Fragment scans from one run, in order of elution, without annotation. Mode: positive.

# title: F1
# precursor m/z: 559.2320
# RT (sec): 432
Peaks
346.7988 100
207.0678 90
520.1768 83
265.1045 79
527.7670 78
461.1726 70
334.1516 63
223.0752 62
482.2120 60
403.0999 58
481.1768 58
179.0405 57
385.0953 56
461.1454 55
179.0336 53
337.1866 53
261.1988 51
234.1588 50
542.3643 49
393.1920 47
143.1005 46
483.2339 45
519.2831 45
155.1097 40
207.0474 40
428.7437 40
299.1017 37
354.1770 37
142.0872 36
243.1096 36
313.1385 36
460.1361 36
524.3035 36
END

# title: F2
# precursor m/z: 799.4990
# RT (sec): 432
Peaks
799.5015 100
693.3515 2
586.7927 2
442.2717 2
755.3163 1
764.7534 1
256.2068 1
262.9170 1
741.3224 1
281.1437 1
413.0994 1
766.4034 1
718.0867 1
470.1307 1
682.2541 1
425.2422 1
131.0774 1
642.2054 1
701.8463 1
717.5429 1
626.2744 1
239.1242 1
595.3117 1
239.8116 1
465.2105 1
471.3131 1
433.2572 1
564.7164 1
759.1058 1
259.0861 1
756.4180 1
477.2216 1
570.2708 1
END

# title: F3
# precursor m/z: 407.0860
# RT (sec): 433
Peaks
229.0523 100
324.2391 74
389.2326 71
219.1012 61
149.0311 60
171.0049 50
245.1385 43
241.0838 41
266.1324 41
361.1577 40
279.1039 39
324.2581 38
269.1664 37
207.0656 36
327.1152 35
121.0379 34
239.1086 34
208.0746 33
277.1336 32
213.0623 31
300.0830 31
207.0751 29
98.0278 28
275.1585 28
192.1040 28
238.1229 28
305.0776 28
181.1027 27
204.1852 27
389.3237 27
210.1350 26
244.0804 26
250.1047 26
273.1830 26
292.1126 26
350.9595 26
END

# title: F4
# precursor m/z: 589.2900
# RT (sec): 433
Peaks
552.7805 100
490.1817 93
491.1912 85
286.1257 82
290.8744 77
111.0472 75
394.1668 75
452.2035 75
510.4075 75
207.0623 70
472.5676 68
133.0910 67
143.0996 63
327.0880 62
396.3386 55
415.1396 53
464.6970 53
228.1394 50
281.1383 50
436.2352 50
425.1845 48
436.1019 47
560.8057 47
270.0869 45
104.0696 43
275.1496 43
299.0792 43
333.1269 43
558.8287 43
581.3093 43
281.1725 42
326.1456 42
461.6850 42
553.3281 42
472.1643 40
474.2149 40
END

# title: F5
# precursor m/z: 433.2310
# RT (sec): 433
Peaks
397.2740 100
136.1274 59
337.0213 56
300.1596 54
415.2560 54
351.2339 53
300.1467 50
207.0663 49
145.0672 47
137.0615 46
216.0165 45
149.0291 41
262.1036 40
377.2000 40
227.0467 38
302.1377 38
241.0587 37
392.6532 37
289.0997 36
124.0711 35
177.1677 35
397.3269 35
84.0458 33
150.0544 33
375.0596 33
119.0888 32
271.0403 32
163.0377 31
213.0129 31
230.0999 31
235.1683 31
253.1483 31
275.2078 31
416.2116 31
END

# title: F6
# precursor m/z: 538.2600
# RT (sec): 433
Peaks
230.1516 100
509.2593 96
493.2440 88
385.1028 84
458.2479 72
261.0820 71
265.1152 61
362.0338 54
493.1061 54
384.2460 52
419.3047 51
311.2952 50
441.3279 49
170.1180 48
469.1566 48
315.1452 46
463.2026 46
529.2532 46
256.1667 43
339.0185 43
415.2326 43
217.0938 41
395.0672 41
252.0803 40
438.2216 40
509.7706 40
276.8931 38
327.1553 38
332.9482 37
355.9879 37
366.1248 37
491.2708 37
395.2079 35
482.0923 35
498.2514 35
521.3029 35
END

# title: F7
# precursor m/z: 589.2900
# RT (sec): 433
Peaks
589.2854 100
133.0879 26
398.2210 20
394.1891 17
570.4858 15
311.2360 14
310.2134 13
491.7488 13
552.0803 12
437.1899 12
321.0735 11
480.1837 11
227.1853 10
491.2491 10
518.2771 10
278.1761 10
432.1309 10
484.3190 9
513.1368 9
520.0757 9
586.8157 9
89.0587 9
262.1129 9
439.3858 9
517.2252 9
532.2506 9
95.0476 8
229.1250 8
306.3101 8
383.1853 8
413.2091 8
427.2310 8
524.2532 8
535.2263 8
548.2482 8
134.0444 8
END

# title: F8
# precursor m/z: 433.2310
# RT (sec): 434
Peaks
149.0251 100
416.2075 62
210.1487 52
87.0427 51
207.0689 50
110.0612 47
219.2096 42
393.0805 42
302.1624 36
174.0328 35
184.1337 35
380.2046 35
199.0481 33
207.0809 33
273.1622 33
286.1444 33
227.1043 32
249.1932 32
334.2191 32
250.2199 31
351.9872 31
352.1996 31
128.1060 30
281.0655 28
289.1367 28
333.2113 28
388.2388 28
182.1215 27
211.0465 27
266.1198 27
281.0870 27
345.7752 27
374.2103 27
308.1543 26
357.1691 26
END

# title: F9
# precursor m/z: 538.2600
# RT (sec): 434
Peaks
538.2649 100
520.1780 36
210.1568 34
413.1591 33
521.2041 28
467.3171 28
247.1221 26
529.7781 26
502.3122 26
289.0336 24
229.2067 23
497.1577 23
303.0242 19
301.1227 19
348.2193 18
177.1647 18
238.1497 18
529.2745 18
207.0692 17
117.0698 16
350.2610 16
531.2984 16
324.1444 16
456.2883 16
465.2454 15
423.0671 14
497.1290 14
262.2222 13
196.1143 13
264.1564 13
386.1619 13
456.2160 12
457.1188 12
124.1212 12
217.0898 12
456.3287 12
END

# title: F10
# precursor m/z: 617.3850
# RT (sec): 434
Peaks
405.3538 100
423.3511 79
423.3712 71
189.1646 70
203.1790 63
149.1363 60
217.1941 55
441.3846 54
159.0372 49
201.1665 47
121.1066 45
229.1986 41
243.2141 38
424.3682 37
177.1171 34
205.2070 31
406.3561 31
191.1787 30
141.0170 29
581.4050 29
135.1224 27
271.2423 26
207.1740 26
175.1438 25
497.2577 23
273.2253 23
491.7398 23
119.0862 22
119.0948 22
491.2442 22
187.1548 22
299.2911 22
147.1063 21
215.1925 21
100.0812 21
107.0916 21
END

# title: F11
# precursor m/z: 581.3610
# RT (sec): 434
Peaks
405.3542 100
406.3629 85
133.1094 75
269.2349 73
481.0834 60
175.1571 55
553.3979 54
143.0854 51
137.1338 51
123.1200 50
149.1415 48
250.1582 48
229.1937 47
465.6673 45
318.1023 44
231.2169 43
241.2064 43
468.0539 43
135.1164 43
217.1832 42
91.0548 41
145.0974 40
311.2753 40
163.1455 39
213.1679 39
107.0848 39
227.1843 37
296.2508 37
310.1519 37
563.2899 37
187.1442 36
204.1828 35
564.2950 35
173.1328 34
201.1637 34
225.1740 34
END

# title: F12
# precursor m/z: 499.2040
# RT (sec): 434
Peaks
288.1591 100
481.3398 84
243.1625 64
348.9478 60
450.3260 60
193.1346 59
268.1925 59
288.0993 59
451.2565 56
257.1246 53
399.1974 53
435.2166 53
481.1723 53
457.9483 51
491.1242 51
459.2141 47
59.0521 43
131.0712 43
390.2588 43
251.1864 41
264.0627 41
459.1946 41
209.0845 40
293.1659 40
211.1203 39
314.1828 39
452.3188 39
112.0949 37
138.0880 37
226.0503 37
226.1444 37
239.1461 37
293.0918 37
384.6843 37
178.1292 36
208.1741 36
END

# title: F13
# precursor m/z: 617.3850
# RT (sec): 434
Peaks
423.3668 100
217.2005 67
203.1801 46
121.1043 37
107.0872 36
405.3551 32
617.3771 30
599.3956 29
161.1400 24
189.1653 22
203.1920 22
424.3593 22
177.1625 21
133.0991 20
229.1911 19
405.3732 18
213.1613 18
406.3512 17
247.1986 16
441.3852 16
159.0264 16
215.1785 16
147.1224 15
141.0172 15
393.3611 15
163.1522 14
581.3795 14
191.1772 14
205.1943 14
218.1996 13
257.2248 13
297.2491 13
187.1483 12
257.2352 12
321.2787 12
109.0993 12
END

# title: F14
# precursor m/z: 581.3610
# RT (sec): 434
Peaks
257.2267 100
405.3590 79
201.1622 72
229.1982 66
203.1793 56
175.1506 52
563.3792 48
229.0554 43
177.1677 36
225.0942 35
189.1671 34
365.3159 31
207.0707 30
281.2307 30
201.1714 30
95.0918 28
564.3701 28
309.2669 27
133.1070 27
163.1544 27
564.3975 26
269.1284 25
311.1474 24
187.1569 24
193.0597 24
471.2660 24
365.2631 23
205.2074 23
227.1834 23
293.0959 23
133.1011 22
291.2513 22
125.0315 21
215.1872 21
327.2729 21
242.1908 20
END

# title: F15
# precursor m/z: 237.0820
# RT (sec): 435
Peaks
222.1236 100
191.1075 76
111.0452 38
109.1016 29
176.0850 27
204.0886 25
121.1033 25
175.0762 24
135.0437 23
119.0858 23
131.0833 20
208.1122 19
109.0279 19
222.1369 18
177.0902 17
79.0500 16
209.1241 15
135.1267 15
194.0932 14
219.1104 12
132.0554 12
167.1079 12
133.0651 12
179.0950 12
180.0810 12
223.1375 11
83.0518 11
107.0527 11
122.0646 11
125.0242 10
221.1298 10
135.0844 9
207.1126 9
139.0819 9
176.0712 9
57.0740 9
END

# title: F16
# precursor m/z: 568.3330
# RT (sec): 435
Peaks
100.1134 100
381.1869 35
265.1129 22
237.1075 21
293.1812 19
257.2005 18
409.2124 18
225.1712 16
99.1040 14
330.2773 13
265.1238 12
368.2944 12
109.1061 12
357.1984 12
377.1764 12
157.0466 11
203.1829 11
390.1235 11
266.2142 11
409.2470 10
144.0788 10
204.1044 10
300.1047 9
330.1534 9
527.3329 9
491.2300 9
381.2094 8
255.2137 8
161.0611 8
397.3115 8
495.2561 8
143.0764 8
416.1874 8
547.2069 8
550.2758 8
286.1981 7
END

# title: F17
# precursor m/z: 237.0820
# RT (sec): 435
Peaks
222.1214 100
177.0911 56
223.1344 44
191.1126 43
191.1037 36
221.1267 32
223.1430 30
195.1071 29
195.0969 28
175.0785 27
91.0527 26
176.0819 25
192.1107 24
223.1257 21
104.0597 19
136.0426 18
111.0376 18
149.0966 18
163.0389 18
121.0311 16
109.0310 16
196.1030 16
111.0445 16
121.1000 16
137.0246 15
107.0855 15
111.0504 13
153.0857 12
193.1038 12
194.0762 12
115.0574 11
109.0694 10
163.1170 10
71.0144 10
106.0366 10
112.9935 10
END

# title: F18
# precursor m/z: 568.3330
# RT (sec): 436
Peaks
265.1086 100
100.1138 52
465.2406 47
551.4440 39
100.1070 34
101.0620 33
287.1314 33
518.3209 33
470.1947 31
85.0318 30
423.3820 26
532.3248 26
83.0903 25
421.1948 25
229.0486 24
95.0877 23
133.0824 23
451.2419 23
451.2572 23
93.0618 22
364.1779 22
409.1804 22
385.2292 22
257.1670 21
237.1170 20
305.0948 19
551.2778 19
149.0257 18
479.6889 18
172.1791 18
339.1747 17
437.2297 17
201.1425 16
465.1019 16
355.0980 16
85.0269 15
END

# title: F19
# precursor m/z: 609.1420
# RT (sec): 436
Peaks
265.1082 100
179.0336 95
140.0758 58
140.0616 36
266.1111 29
556.2511 29
149.0247 27
453.1081 25
157.0469 24
451.2857 24
453.1279 24
247.0558 22
385.0823 22
561.5043 18
149.0325 18
141.0737 17
454.1204 17
229.0459 15
233.1365 15
528.1753 13
535.2845 13
305.1006 12
591.3750 12
220.1485 12
451.1841 11
208.0666 11
321.1469 10
323.1960 10
552.3739 10
368.1733 10
493.1801 10
332.1687 10
422.2786 10
444.2185 10
449.1394 10
END

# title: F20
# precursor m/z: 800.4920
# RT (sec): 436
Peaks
676.8054 100
688.0208 91
783.3563 61
208.1882 49
439.1915 48
423.3551 45
584.4164 45
143.1239 42
512.1680 42
335.1091 40
669.3215 39
736.7684 39
601.4098 37
763.8838 37
774.3466 37
679.3831 36
253.1390 34
673.2280 34
693.3418 34
143.1054 33
297.1461 33
392.2427 33
756.7437 33
194.1607 31
209.1135 31
562.7813 31
630.7824 31
754.7065 31
782.3204 31
791.9467 31
484.3737 30
692.7485 30
END

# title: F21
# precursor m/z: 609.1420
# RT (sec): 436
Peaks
179.0315 100
385.0873 50
207.0671 40
265.1072 33
266.1136 27
229.0459 22
285.1569 21
100.1193 20
240.1229 18
353.1615 18
112.1183 17
474.2419 17
295.0663 15
157.0534 14
439.6992 14
385.1034 13
541.6037 13
140.0644 13
215.1501 13
183.0697 12
201.0941 12
440.2823 12
453.1127 12
161.1366 12
584.2807 12
141.0697 12
379.9137 11
419.2221 11
151.0866 11
133.0845 10
422.2246 10
552.1388 10
572.5961 10
207.0559 10
243.1381 10
418.6614 10
END

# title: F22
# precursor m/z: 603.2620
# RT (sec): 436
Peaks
207.0663 100
366.1512 90
157.0467 70
265.0939 65
397.2304 64
516.2246 63
265.1117 60
267.1671 52
435.2494 52
343.2430 47
280.2079 44
185.1202 43
411.2032 43
552.7035 43
384.4105 42
531.3712 42
99.0845 37
333.1166 37
317.6945 36
326.2638 36
573.7405 36
167.0354 35
412.1928 35
564.2904 35
584.1390 35
485.7047 34
223.0851 33
85.0331 32
307.1936 32
412.0800 32
466.2156 32
562.2736 32
491.2277 31
285.0629 30
543.2616 30
211.1530 29
END

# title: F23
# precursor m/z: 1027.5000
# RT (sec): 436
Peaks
981.4750 100
982.4904 42
982.4615 21
525.3649 12
507.3560 4
495.2646 4
497.7224 3
386.8719 3
526.3699 3
983.4736 3
807.8705 3
912.3120 3
END

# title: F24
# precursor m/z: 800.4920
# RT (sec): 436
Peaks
721.2568 100
453.2359 97
571.2762 89
307.2317 85
564.6389 85
758.8501 79
685.2744 74
522.2711 70
378.1588 68
294.1257 67
527.3373 52
343.1401 50
765.3403 47
133.0858 45
578.7212 45
798.5396 44
161.0367 39
413.1820 39
773.8778 39
328.7260 38
333.2143 38
386.2122 36
401.1723 36
602.8996 36
785.4416 36
581.6021 35
392.2263 33
634.2202 33
765.2615 33
792.3364 33
702.2523 32
END

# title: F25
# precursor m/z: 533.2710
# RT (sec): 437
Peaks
395.0787 100
202.1154 14
433.2524 12
469.9991 10
353.1702 9
207.0665 8
493.7541 8
374.2338 8
367.1485 8
492.3109 7
405.2788 7
474.2363 7
309.0715 6
491.7314 6
217.1141 6
236.1703 6
447.2380 6
456.2409 6
95.0937 6
352.1798 6
239.0804 5
488.7640 5
114.0954 5
251.1367 5
516.2959 5
113.0631 5
199.1414 5
205.1115 4
415.2730 4
433.2031 4
394.2183 4
280.1353 4
315.1542 4
END

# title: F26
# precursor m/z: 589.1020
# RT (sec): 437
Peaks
560.3020 100
556.3024 97
207.0597 97
207.0674 70
479.8649 65
330.1946 62
237.0691 60
377.1923 55
439.2842 54
287.2136 52
442.2242 52
570.2864 49
448.7068 48
549.2425 48
255.1353 45
407.2383 44
560.2897 44
133.0644 41
156.0788 41
261.1248 41
427.2477 41
212.1343 39
502.3365 39
506.2586 39
151.0751 38
399.0307 38
436.0601 38
342.8923 36
463.2758 36
464.2507 36
521.2578 36
147.0960 35
277.1278 35
507.2488 35
525.3020 35
560.7979 35
END

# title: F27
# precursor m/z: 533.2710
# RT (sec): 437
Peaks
395.0734 100
433.2404 24
433.2548 19
447.2609 17
384.6845 14
360.6948 13
430.3318 12
128.1492 11
515.2931 10
220.1056 10
269.1232 10
396.0939 9
491.2373 9
361.2346 9
474.2141 9
452.1937 9
348.2947 8
475.1027 7
513.2941 7
396.0695 7
331.1679 7
229.0431 6
296.2215 6
371.2223 6
101.1207 6
481.1063 6
332.1817 6
412.2078 6
479.2052 6
490.3532 6
272.1666 5
296.1337 5
489.2759 5
175.1271 5
262.1505 5
345.2165 5
END

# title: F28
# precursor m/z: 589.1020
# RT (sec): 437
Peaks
321.0941 100
343.2168 90
368.1769 78
207.0649 77
335.2157 67
363.1283 64
470.1152 62
143.1310 58
507.1197 58
334.1741 55
305.1286 54
522.2170 52
375.2741 48
500.8544 45
560.7866 45
254.1298 43
257.1505 42
285.1509 42
396.1221 42
527.2568 42
549.2507 42
560.3071 42
130.0979 41
229.1199 41
357.1804 41
487.1667 41
518.3530 39
177.1140 38
343.6526 38
443.1897 38
529.7593 38
157.0904 36
END

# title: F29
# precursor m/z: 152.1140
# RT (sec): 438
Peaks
124.9740 100
91.0594 93
93.0714 68
108.0824 66
53.0417 54
124.9680 50
150.0512 48
126.9609 44
69.9953 43
96.0849 43
105.0738 43
96.0787 36
70.9894 36
81.0712 36
98.9624 33
82.0662 31
94.0658 28
95.0843 27
150.1301 25
108.0703 24
126.9697 24
99.9530 22
67.0537 21
127.9630 21
79.0527 20
84.0799 20
58.0645 19
122.1027 18
126.9546 18
57.9356 18
109.0895 17
78.0417 17
82.0628 17
109.0819 17
91.0523 16
111.1015 16
END

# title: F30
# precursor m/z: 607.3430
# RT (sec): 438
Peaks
251.0990 100
207.0736 86
578.7830 77
306.9652 58
450.2430 58
566.1382 53
363.1235 51
542.2691 50
149.0233 47
317.0616 47
288.0932 44
574.6624 44
472.0749 42
363.1523 40
434.2561 40
508.3375 40
390.3242 37
99.0497 36
508.3015 36
527.1138 36
566.2970 36
590.2565 36
596.3211 36
123.0424 35
229.0480 35
270.0940 35
448.1528 35
479.1443 33
527.3490 33
549.1657 33
555.2142 32
345.0568 31
404.2648 31
567.0829 31
END

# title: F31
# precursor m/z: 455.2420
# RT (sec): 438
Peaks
373.1403 100
127.1204 55
255.1535 53
294.0867 34
374.1703 31
167.0394 25
227.1806 25
339.2999 24
230.0158 24
103.0868 23
203.1866 22
156.0638 21
437.2511 21
197.9930 20
175.0963 19
205.0978 19
343.1772 19
428.1899 19
207.0710 18
252.0581 18
414.2331 18
326.1678 17
356.1432 17
436.0212 17
437.3380 17
145.0596 17
203.1963 17
337.2393 17
414.1017 17
415.2021 17
421.2272 17
265.1611 16
181.0893 15
182.1512 15
326.1374 15
415.1639 15
END

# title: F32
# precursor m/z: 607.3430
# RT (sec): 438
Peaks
405.2096 100
561.3241 77
595.3402 44
508.3371 35
507.3019 32
573.2963 32
524.3047 31
563.2872 28
221.1191 27
300.2746 27
415.7531 27
525.1313 26
411.0963 25
129.0577 24
131.0986 24
271.1607 24
479.1599 23
476.2101 23
548.3325 23
249.1550 22
313.0804 22
385.0860 22
384.1660 21
260.0537 20
317.1544 20
295.2290 20
442.1933 20
349.2096 19
383.1383 19
408.9350 19
445.6891 19
405.1262 18
556.7511 18
585.2916 18
223.0863 18
305.1067 18
END

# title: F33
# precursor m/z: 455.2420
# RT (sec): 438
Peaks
373.1501 100
207.0721 43
410.9743 42
417.2901 42
100.1176 35
241.2022 32
259.0845 29
283.1729 29
310.1500 28
304.1466 26
169.1022 25
249.1532 23
299.2100 23
355.2399 23
133.0976 21
398.2761 21
257.1229 19
324.0667 19
374.1493 19
337.1771 18
383.2758 18
294.2496 17
426.7560 17
381.2104 17
133.1047 16
338.2065 16
225.1560 15
245.7308 15
373.8724 15
117.0742 15
227.1742 15
309.2314 15
323.1133 15
415.0928 15
127.0454 14
285.0736 14
END

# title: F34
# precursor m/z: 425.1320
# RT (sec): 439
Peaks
101.0594 100
385.1415 35
237.1237 34
133.1026 29
394.2015 26
389.2566 25
237.1150 25
368.1166 25
325.8347 23
390.2416 20
323.2018 19
343.1710 18
107.0899 17
152.1132 17
338.0761 16
381.1701 15
384.2013 15
367.2212 15
109.1068 15
119.0922 15
343.1951 15
105.0744 14
390.2240 13
291.1045 13
204.1057 13
385.1266 12
286.0908 12
313.0724 12
137.0625 11
139.0854 11
286.2184 11
189.1245 11
84.0832 10
273.2260 10
305.1664 10
217.1443 10
END

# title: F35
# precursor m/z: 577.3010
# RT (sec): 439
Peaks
477.2631 100
147.1188 55
177.1661 54
317.1680 53
425.1198 49
488.7033 48
381.1623 43
560.3441 39
279.1077 37
446.1217 36
537.4606 36
329.1642 35
273.1838 34
298.0787 34
413.1664 34
442.2564 32
468.7567 31
255.0800 30
477.2831 30
524.2121 30
240.1478 29
277.1873 29
432.3292 29
204.1411 28
366.2561 27
241.1025 26
531.2842 26
105.0365 25
259.1289 25
340.1986 25
504.2701 25
221.2288 24
471.7366 24
END

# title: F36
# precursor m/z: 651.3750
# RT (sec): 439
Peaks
207.1560 100
454.0560 96
488.9573 81
606.3446 81
410.2019 79
424.2057 73
636.7908 71
375.1443 69
366.1030 67
536.2857 65
395.1956 62
516.5084 62
564.1528 60
616.1633 60
295.1142 58
405.1929 58
570.1909 58
397.6721 56
137.0424 54
406.2238 54
487.0956 54
646.3022 54
373.2273 52
376.0264 52
433.1457 50
482.2737 50
544.2576 50
157.0453 48
279.1813 48
591.3020 48
606.1990 48
606.2504 48
606.3633 48
562.0140 46
648.9138 46
END

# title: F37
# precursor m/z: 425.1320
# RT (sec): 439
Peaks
101.0595 100
181.1365 19
209.1167 14
299.1614 13
406.2880 12
326.1854 12
177.0978 12
202.1663 11
259.1326 11
385.1069 10
340.1616 10
409.1151 10
117.0892 10
237.1075 9
356.0911 8
192.1862 8
343.1121 8
284.0560 7
385.3161 7
343.0997 7
385.2373 7
235.1368 7
272.8843 7
119.0904 6
300.1115 6
384.1865 6
148.0591 6
384.1576 6
195.1198 6
395.2195 6
209.1956 6
219.0957 6
255.0976 6
263.1984 6
273.9625 6
215.0872 5
END

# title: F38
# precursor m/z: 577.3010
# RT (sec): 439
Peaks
353.1657 100
570.3054 58
396.1234 56
259.1759 39
477.2749 39
472.2686 34
185.0911 32
477.2500 32
442.0004 31
112.1056 28
221.1125 28
387.1995 26
326.6646 25
230.1461 25
290.1374 25
361.9235 25
377.2063 25
559.3297 25
569.5922 25
317.1760 23
252.1450 22
391.2065 22
560.3339 22
392.1990 21
443.1764 21
506.8052 21
537.2242 20
546.8047 20
347.1065 19
365.2099 19
487.2485 19
568.2637 19
113.1062 19
223.0974 19
265.1138 19
526.8708 19
END

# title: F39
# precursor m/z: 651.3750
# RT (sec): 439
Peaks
533.1570 100
332.2372 94
457.2916 90
212.9607 82
598.2917 75
125.0996 67
396.1254 67
592.2385 63
579.3782 57
554.2191 54
357.1845 52
538.2709 52
538.7064 51
537.6994 46
570.8259 46
133.0800 45
571.3129 45
597.3820 43
642.2888 42
514.8915 40
425.2463 39
553.3251 39
362.1930 37
385.1692 37
457.2468 37
257.0052 36
263.1410 36
525.2223 36
469.7367 34
593.2636 34
373.0709 33
419.2533 33
520.7774 33
525.4732 33
600.8654 33
633.3802 33
END

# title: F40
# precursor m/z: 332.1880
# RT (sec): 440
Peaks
234.1856 100
234.1961 74
315.2775 44
135.1194 40
152.1170 38
152.1009 31
292.2288 24
177.0648 23
249.1011 22
124.1080 21
204.9833 21
187.9028 20
181.1462 18
206.0612 16
237.0900 16
287.2051 16
152.1070 15
173.1318 15
94.0666 14
126.0846 14
256.1152 14
116.0359 14
131.0065 14
276.2077 14
132.0448 13
204.9726 13
99.1231 12
117.0768 12
185.1293 12
251.1336 12
97.0690 12
208.1201 12
272.2054 12
314.9418 12
83.0806 11
97.0233 11
END

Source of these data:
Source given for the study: cover crops
Preparation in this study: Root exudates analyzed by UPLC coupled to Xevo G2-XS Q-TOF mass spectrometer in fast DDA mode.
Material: root exudate
Dataset: CoverCrop RootExudates LCMS/MS DDA
Tags: cover crops
MassIVE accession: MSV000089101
